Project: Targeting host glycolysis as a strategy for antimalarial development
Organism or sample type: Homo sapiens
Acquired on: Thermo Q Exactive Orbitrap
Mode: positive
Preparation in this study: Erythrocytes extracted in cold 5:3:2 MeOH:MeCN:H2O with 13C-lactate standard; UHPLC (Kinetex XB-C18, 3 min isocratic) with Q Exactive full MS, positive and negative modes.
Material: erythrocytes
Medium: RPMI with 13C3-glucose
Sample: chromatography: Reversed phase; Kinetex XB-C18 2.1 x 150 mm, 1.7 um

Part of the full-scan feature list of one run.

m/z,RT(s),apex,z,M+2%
128.951,126,1.8e6,-,-
120.081,127,1.5e6,-,-
97.512,127,7.4e5,-,-
81.026,130,2.3e6,-,-
81.018,132,3.8e7,-,-
158.962,132,3.4e6,-,-
114.092,132,2.5e6,-,-
120.081,133,2.2e6,-,-
128.951,134,1.9e6,-,-
79.022,135,8.9e8,-,-
81.018,135,4.4e7,-,-
80.021,135,7.3e6,-,-
80.022,137,5.5e6,-,-
101.004,137,1.8e6,-,-
79.022,140,6.9e8,-,-
81.018,140,3.2e7,-,-
74.061,142,8.5e6,-,-
79.022,143,6.7e8,-,-
81.018,143,3.2e7,-,-
223.064,143,6.7e5,-,-
193.159,143,5.4e5,-,-
177.164,144,5.2e6,1,-
109.102,144,2.9e6,1,-
195.175,144,2.3e6,1,-
127.112,144,1.6e6,1,-
257.248,144,1.2e6,1,-
307.083,144,1.1e6,2,-
121.029,144,1.0e6,-,-
139.039,144,8.0e5,-,-
135.946,144,8.0e5,-,-
189.128,144,4.4e5,-,-
158.962,144,3.8e6,-,-
121.085,144,4.9e5,-,-
79.022,146,6.0e8,-,-
111.021,148,4.5e5,-,-
81.018,149,2.4e7,-,-
81.521,149,4.7e5,-,-
167.090,149,4.7e5,-,-
74.061,150,7.6e6,-,-
79.022,151,5.1e8,-,-
257.248,152,4.9e5,-,-
81.018,153,2.1e7,-,-
141.959,153,1.0e6,-,-
184.986,153,7.4e5,-,-
70.014,153,7.4e5,-,-
116.972,153,5.3e5,-,-
107.951,153,4.9e5,-,-
159.969,153,4.6e5,-,-
163.940,153,4.2e5,-,-
161.970,153,3.9e5,-,-
115.965,153,5.9e5,-,-
139.988,153,5.4e5,-,-
154.990,153,4.8e5,-,-
182.985,153,4.4e5,-,-
238.928,153,4.1e5,-,-
79.022,154,4.2e8,-,-
81.018,157,1.8e7,-,-
166.086,160,4.5e6,-,-
120.081,160,3.8e6,-,-
84.960,160,4.0e5,-,-
79.022,162,3.4e8,-,-
81.018,162,1.7e7,-,-
100.076,162,1.2e7,-,-
279.159,164,3.6e6,1,-
205.086,164,5.5e5,-,-
74.061,165,1.0e7,-,-
81.018,166,1.6e7,-,-
100.076,166,1.2e7,-,-
79.022,168,3.0e8,-,-
79.022,169,3.1e8,-,-
79.022,175,2.8e8,-,-
79.024,179,1.8e6,-,-
